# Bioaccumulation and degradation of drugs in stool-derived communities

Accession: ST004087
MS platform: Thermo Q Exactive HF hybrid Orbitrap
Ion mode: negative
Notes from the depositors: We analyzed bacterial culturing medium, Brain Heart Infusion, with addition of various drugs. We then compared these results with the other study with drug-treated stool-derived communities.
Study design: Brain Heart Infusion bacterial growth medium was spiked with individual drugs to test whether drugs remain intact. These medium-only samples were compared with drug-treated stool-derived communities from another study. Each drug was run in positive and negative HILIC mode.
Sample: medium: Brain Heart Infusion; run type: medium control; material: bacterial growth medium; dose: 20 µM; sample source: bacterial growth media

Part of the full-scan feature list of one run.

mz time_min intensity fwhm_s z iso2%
188.093 2.62 1.3e6 3 - -
576.235 2.62 7.2e5 2 - -
104.034 2.62 5.1e5 3 - -
286.105 2.62 4.0e5 3 - -
129.103 2.62 3.3e5 3 - -
314.993 2.62 3.1e5 2 - -
233.078 2.62 2.9e5 1 - -
473.153 2.62 2.4e5 2 - -
401.205 2.62 2.3e5 8 - -
308.125 2.62 1.7e5 2 - -
60.765 2.62 1.7e5 2 - -
302.562 2.62 1.6e5 6 - -
431.142 2.63 1.0e6 2 - -
475.205 2.63 7.9e5 2 - -
185.056 2.63 7.1e5 2 - -
351.105 2.63 6.6e5 2 - -
329.060 2.63 5.6e5 2 - -
261.073 2.63 4.2e5 2 - -
283.055 2.63 3.0e5 2 - -
373.123 2.63 2.8e5 2 - -
64.783 2.63 2.6e5 3 - -
64.782 2.63 2.6e5 3 - -
153.066 2.63 2.5e5 2 - -
359.055 2.63 2.2e5 2 - -
327.168 2.63 1.9e5 3 - -
275.071 2.63 6.7e5 3 - -
854.428 2.63 5.9e5 2 - -
433.194 2.63 4.4e5 2 - -
277.123 2.63 2.9e5 3 - -
406.183 2.63 2.6e5 3 - -
245.078 2.63 2.5e5 8 - -
301.131 2.63 1.9e5 2 - -
435.246 2.64 6.4e5 2 - -
331.113 2.64 6.3e5 3 - -
576.271 2.64 3.2e5 2 - -
319.171 2.64 3.1e5 6 - -
310.097 2.64 2.3e5 5 - -
233.155 2.64 1.7e5 2 - -
278.115 2.64 1.6e5 2 - -
146.082 2.64 1.5e5 2 - -
190.974 2.65 1.0e6 3 - -
395.131 2.65 8.3e5 3 - -
355.199 2.65 6.7e5 3 - -
242.126 2.65 4.7e5 2 - -
505.198 2.65 1.9e5 2 - -
436.157 2.65 1.2e6 2 - -
315.094 2.65 9.0e5 2 - -
187.072 2.65 2.2e5 3 - -
235.076 2.66 1.5e6 3 - -
278.981 2.66 1.4e6 3 - -
227.104 2.66 1.2e6 3 - -
348.124 2.66 1.2e6 2 1 -
438.210 2.66 1.1e6 2 - -
156.066 2.66 9.9e5 3 - -
354.141 2.66 9.5e5 2 - -
387.061 2.66 9.3e5 3 - -
281.114 2.66 9.2e5 2 - -
329.183 2.66 8.8e5 2 - -
130.061 2.66 8.7e5 2 - -
383.168 2.66 5.8e5 2 - -
454.205 2.66 4.3e5 2 - -
349.162 2.66 4.0e5 12 - -
171.041 2.66 3.9e5 3 - -
202.035 2.66 3.6e5 4 - -
218.103 2.66 3.1e5 4 - -
219.051 2.66 3.0e5 2 - -
243.018 2.66 2.9e5 4 - -
367.105 2.66 2.7e5 2 - -
389.130 2.66 2.3e5 3 - -
468.221 2.66 2.2e5 3 - -
128.037 2.66 2.0e5 3 - -
218.067 2.66 1.8e5 2 - -
473.225 2.66 1.8e5 5 - -
429.162 2.66 1.8e5 7 - -
247.044 2.66 1.6e5 2 - -
132.986 2.66 1.5e5 5 - -
72.992 2.66 1.4e5 3 - -
191.011 2.67 1.5e6 5 - -
360.178 2.67 1.4e6 3 1 -
316.115 2.67 1.3e6 2 - -
278.125 2.67 1.1e6 4 - -
229.047 2.67 1.1e6 2 - -
330.077 2.67 9.8e5 2 - -
626.299 2.67 9.7e5 3 1 -
410.131 2.67 9.4e5 2 - -
262.087 2.67 8.8e5 2 - -
85.028 2.67 7.6e5 4 - -
424.032 2.67 6.9e5 2 - -
522.231 2.67 6.7e5 2 - -
265.094 2.67 6.6e5 2 - -
458.189 2.67 5.8e5 3 - -
332.183 2.67 5.6e5 2 - -
131.034 2.67 5.4e5 2 - -
375.189 2.67 4.9e5 5 - -
317.098 2.67 4.0e5 3 - -
314.100 2.67 4.0e5 3 - -
232.932 2.67 3.9e5 4 - -
341.183 2.67 3.7e5 2 - -
431.215 2.67 3.6e5 3 - -
89.780 2.67 3.4e5 2 - -
89.781 2.67 3.1e5 1 - -
529.263 2.67 2.9e5 3 - -
573.268 2.67 2.7e5 4 - -
221.066 2.67 2.7e5 3 - -
472.242 2.67 2.6e5 6 - -
476.237 2.67 2.6e5 3 - -
372.139 2.67 1.8e5 4 - -
276.073 2.67 1.6e5 7 - -
424.194 2.67 1.4e6 2 - -
504.147 2.67 1.2e6 2 - -
470.152 2.67 1.2e6 2 - -
279.099 2.67 1.2e6 2 - -
525.232 2.67 1.1e6 2 - -
155.046 2.67 9.1e5 2 - -
209.066 2.67 8.8e5 4 - -
196.072 2.67 8.4e5 2 - -
560.240 2.67 7.9e5 2 - -
130.050 2.67 7.7e5 3 - -
446.142 2.67 7.6e5 2 - -
284.137 2.67 6.8e5 2 - -
187.941 2.67 6.2e5 5 - -
338.136 2.67 4.8e5 2 - -
284.045 2.67 4.8e5 2 - -
498.231 2.67 4.4e5 2 - -
484.216 2.67 4.3e5 2 - -
417.199 2.67 4.2e5 3 - -
371.267 2.67 4.0e5 5 - -
326.125 2.67 3.7e5 2 - -
283.153 2.67 3.4e5 2 - -
357.251 2.67 3.3e5 3 - -
131.045 2.67 3.3e5 2 - -
88.987 2.67 3.3e5 2 - -
490.252 2.67 3.3e5 1 - -
261.088 2.67 3.2e5 2 - -
335.110 2.67 3.1e5 2 - -
445.231 2.67 2.9e5 3 - -
443.215 2.67 2.8e5 5 - -
272.078 2.67 2.7e5 4 - -
385.173 2.67 2.6e5 2 - -
486.257 2.67 2.4e5 5 - -
351.087 2.67 2.2e5 4 - -
251.077 2.67 1.9e5 3 - -
114.019 2.67 1.6e5 4 - -
544.263 2.68 9.5e5 2 - -
191.055 2.68 5.7e5 3 - -
298.070 2.68 4.5e5 1 - -
436.193 2.68 4.3e5 5 - -
289.141 2.68 3.3e5 5 - -
744.341 2.68 3.0e5 2 - -
260.089 2.68 2.8e5 2 - -
317.045 2.68 2.4e5 4 - -
490.168 2.68 2.3e5 3 - -
354.105 2.68 2.2e5 3 - -
133.010 2.68 1.9e5 4 - -
246.111 2.68 1.6e5 5 - -
263.071 2.69 1.1e6 2 - -
358.125 2.69 6.0e5 5 - -
269.137 2.69 3.8e5 2 - -
234.062 2.69 2.8e5 4 - -
357.142 2.69 2.4e5 2 - -
390.189 2.69 1.5e5 5 - -
61.032 2.69 1.5e5 2 - -
315.168 2.70 1.3e6 5 - -
526.216 2.70 1.0e6 3 - -
202.997 2.70 3.5e5 2 - -
495.257 2.70 2.9e5 2 - -
421.183 2.70 1.2e6 3 1 -
226.039 2.70 1.2e6 4 - -
435.189 2.70 1.1e6 3 - -
753.380 2.70 1.0e6 2 1 -
267.099 2.70 9.9e5 4 1 -
259.091 2.70 7.1e5 2 - -
476.153 2.70 6.0e5 4 - -
210.991 2.70 4.4e5 2 - -
396.054 2.70 3.7e5 2 - -
292.140 2.70 3.7e5 3 - -
206.067 2.70 3.1e5 2 - -
389.205 2.70 3.0e5 5 - -
574.273 2.70 2.8e5 4 - -
217.976 2.70 2.7e5 2 - -
216.051 2.70 2.3e5 3 - -
402.199 2.70 1.9e5 5 - -
180.066 2.70 1.8e5 4 - -
206.049 2.70 1.7e5 3 - -
94.980 2.71 1.5e6 2 - -
170.990 2.71 1.5e6 2 - -
256.130 2.71 1.3e6 2 1 -
628.311 2.71 1.1e6 2 1 -
171.077 2.71 9.7e5 2 - -
298.114 2.71 9.2e5 2 - -
68.995 2.71 8.6e5 15 - -
379.172 2.71 6.3e5 4 - -
331.162 2.71 6.1e5 5 - -
205.035 2.71 5.2e5 7 - -
317.136 2.71 4.2e5 2 - -
61.279 2.71 3.2e5 2 - -
61.278 2.71 2.9e5 2 - -
201.099 2.71 2.6e5 2 - -
276.102 2.71 2.6e5 2 - -
385.257 2.71 2.5e5 3 - -
313.152 2.71 2.4e5 2 - -
204.051 2.71 2.3e5 3 - -
380.146 2.71 1.9e5 5 - -
173.056 2.71 1.8e5 4 - -
191.976 2.71 1.6e5 3 - -
112.964 2.71 1.3e5 6 - -
295.094 2.72 1.5e6 2 - -
309.109 2.72 1.3e6 2 - -
369.043 2.72 1.3e6 3 - -
182.057 2.72 8.2e5 2 - -
186.038 2.72 5.9e5 3 - -
140.966 2.72 4.5e5 2 - -
266.078 2.72 3.3e5 2 - -
663.301 2.72 3.1e5 3 - -
294.110 2.72 3.0e5 2 - -
191.003 2.72 2.9e5 4 - -
372.105 2.72 2.8e5 2 - -
542.163 2.72 2.1e5 3 - -
415.147 2.72 2.1e5 2 - -
408.141 2.72 2.1e5 2 - -
128.071 2.72 2.0e5 3 - -
644.327 2.72 1.8e5 2 - -
124.040 2.72 1.8e5 13 - -
363.105 2.72 1.6e5 3 - -
358.173 2.72 1.5e5 5 - -
413.205 2.72 1.4e5 2 - -
129.936 2.72 1.3e5 7 - -
613.267 2.72 1.4e6 2 1 -
288.120 2.72 7.3e5 3 - -
385.137 2.72 6.3e5 3 - -
607.215 2.72 3.8e5 2 - -
263.107 2.72 3.6e5 2 - -
569.295 2.72 3.6e5 3 - -
366.131 2.72 3.2e5 3 - -
357.178 2.72 3.0e5 2 - -
428.215 2.72 3.0e5 3 - -
459.210 2.72 2.7e5 4 - -
115.087 2.72 2.2e5 2 - -
383.167 2.72 1.9e5 2 - -
134.894 2.72 1.5e5 8 - -
489.203 2.73 1.0e6 3 - -
811.422 2.73 8.3e5 3 1 -
866.391 2.73 3.7e5 3 - -
470.189 2.73 2.7e5 3 - -
660.312 2.73 2.5e5 3 - -
321.050 2.73 2.2e5 5 - -
217.083 2.73 2.1e5 2 - -
303.029 2.73 1.9e5 2 - -
165.078 2.73 1.8e5 5 - -
494.199 2.73 1.8e5 3 - -
163.024 2.74 6.4e5 3 - -
336.121 2.74 4.2e5 2 - -
456.210 2.74 3.9e5 3 - -
188.056 2.74 3.4e5 3 - -
514.252 2.74 3.0e5 3 - -
330.094 2.74 2.0e5 2 - -
431.215 2.74 1.9e5 2 - -
165.000 2.74 1.9e5 2 - -
530.247 2.74 1.6e5 2 - -
448.242 2.74 1.5e5 2 - -
460.169 2.74 1.5e5 3 - -
235.046 2.74 1.4e5 3 - -
543.279 2.75 1.2e6 3 1 -
317.098 2.75 7.6e5 3 - -
422.178 2.75 5.5e5 2 - -
371.121 2.75 4.2e5 3 - -
241.130 2.75 3.8e5 2 - -
478.191 2.75 3.3e5 2 - -
476.215 2.75 3.3e5 2 - -
352.064 2.75 2.4e5 2 - -
410.106 2.75 2.2e5 2 - -
323.121 2.75 2.0e5 2 - -
360.051 2.75 1.9e5 2 - -
261.073 2.75 1.8e5 2 - -
355.162 2.75 1.8e5 2 - -
386.059 2.75 1.8e5 2 - -
420.199 2.75 1.6e5 3 - -
204.088 2.75 1.6e5 6 - -
413.070 2.75 1.1e6 2 - -
308.125 2.75 7.4e5 2 1 -
560.258 2.75 5.1e5 3 - -
374.118 2.75 4.4e5 2 - -
357.251 2.75 3.9e5 3 - -
566.752 2.75 3.1e5 2 - -
216.099 2.75 3.0e5 5 - -
261.099 2.75 2.8e5 1 - -
296.102 2.75 2.6e5 2 - -
657.322 2.75 2.5e5 2 - -
351.141 2.75 2.3e5 2 - -
541.263 2.75 2.3e5 3 - -
197.012 2.75 2.2e5 1 - -
422.070 2.75 1.6e5 2 - -
252.018 2.75 1.4e5 3 - -
210.088 2.76 1.3e6 3 1 -
209.066 2.76 1.0e6 3 - -
685.319 2.76 9.1e5 2 2 -
341.109 2.76 5.1e5 2 - -
324.120 2.76 2.7e5 2 - -
359.194 2.76 2.6e5 11 - -
275.125 2.76 2.2e5 8 - -
420.235 2.76 2.1e5 3 - -
455.102 2.76 2.0e5 2 - -
343.126 2.76 2.0e5 3 - -
343.235 2.76 1.6e5 2 - -
355.236 2.76 1.6e5 3 - -
404.105 2.76 1.5e5 2 - -
476.236 2.76 1.4e5 3 - -
632.205 2.76 1.3e5 2 - -
746.357 2.77 5.4e5 3 1 -
506.273 2.77 2.7e5 3 - -
716.348 2.77 2.7e5 2 - -
473.153 2.77 1.8e5 2 - -
210.991 2.78 1.3e6 3 - -
284.137 2.78 1.1e6 2 - -
166.034 2.78 4.9e5 2 - -
270.121 2.78 4.3e5 3 - -
430.194 2.78 4.2e5 5 - -
251.078 2.78 3.9e5 2 - -
444.210 2.78 3.1e5 7 - -
307.115 2.78 2.5e5 2 - -
224.077 2.78 2.4e5 3 - -
325.017 2.78 1.9e5 2 - -
366.216 2.78 1.7e5 2 - -
224.023 2.78 7.0e5 3 - -
375.161 2.78 2.9e5 5 - -
385.257 2.78 2.6e5 2 - -
645.311 2.78 2.0e5 3 - -
216.110 2.78 1.8e5 2 - -
343.162 2.78 1.8e5 2 - -
452.179 2.78 1.7e5 2 - -
168.981 2.78 1.5e5 2 - -
379.087 2.78 1.5e5 2 - -
459.172 2.78 1.5e5 3 - -
213.088 2.78 1.4e5 5 - -
190.974 2.79 1.6e6 3 - -
229.083 2.79 1.3e6 2 - -
517.214 2.79 1.2e6 2 1 -
428.215 2.79 5.8e5 2 - -
320.173 2.79 5.3e5 2 - -
572.115 2.79 4.9e5 2 - -
338.184 2.79 4.9e5 2 - -
263.071 2.79 4.5e5 3 - -
407.168 2.79 4.3e5 3 - -
500.237 2.79 4.2e5 2 - -
691.236 2.79 3.9e5 2 1 -
327.168 2.79 2.0e5 2 - -
571.274 2.79 1.9e5 2 - -
278.088 2.79 1.9e5 2 - -
339.087 2.79 1.7e5 2 - -
75.525 2.79 1.6e5 2 - -
75.526 2.79 1.6e5 2 - -
404.168 2.79 1.5e5 3 - -
421.246 2.79 1.4e5 2 - -
201.088 2.80 1.5e6 2 - -
504.148 2.80 1.1e6 3 1 -
387.189 2.80 1.0e6 3 - -
188.104 2.80 5.8e5 2 - -
513.232 2.80 3.7e5 2 - -
134.046 2.80 3.7e5 9 - -
353.183 2.80 3.3e5 2 - -
284.099 2.80 3.1e5 2 - -
361.173 2.80 2.7e5 5 - -
216.051 2.80 2.5e5 3 - -
264.109 2.80 2.4e5 4 - -
406.183 2.80 2.3e5 5 - -
200.056 2.80 2.1e5 7 - -
128.959 2.80 1.3e5 5 - -
74.024 2.80 1.5e6 2 - -
292.167 2.80 1.4e6 2 1 -
373.173 2.80 1.3e6 4 - -
392.114 2.80 1.3e6 2 - -
253.131 2.80 1.2e6 2 - -
290.136 2.80 9.9e5 2 - -
72.008 2.80 7.1e5 2 - -
431.179 2.80 6.1e5 4 - -
180.981 2.80 5.4e5 3 - -
447.210 2.80 5.0e5 2 - -
287.136 2.80 3.8e5 3 - -
549.089 2.80 3.7e5 2 - -
331.178 2.80 2.9e5 2 - -
303.083 2.80 2.8e5 1 - -
278.124 2.80 2.6e5 4 - -
105.032 2.80 2.2e5 2 - -
231.061 2.80 2.2e5 2 - -
101.071 2.80 2.1e5 2 - -
390.152 2.80 1.6e5 3 - -
289.014 2.80 1.6e5 2 - -
435.237 2.80 1.5e5 2 - -
432.210 2.80 1.3e5 2 - -
403.149 2.81 1.4e6 2 - -
546.735 2.81 9.8e5 2 2 -
246.110 2.81 7.6e5 3 - -
389.168 2.81 7.3e5 4 - -
586.285 2.81 7.0e5 2 - -
429.199 2.81 6.8e5 2 - -
604.248 2.81 6.3e5 2 - -
238.987 2.81 5.8e5 3 - -
325.054 2.81 4.4e5 2 - -
85.028 2.81 4.1e5 13 - -
445.194 2.81 3.8e5 2 - -
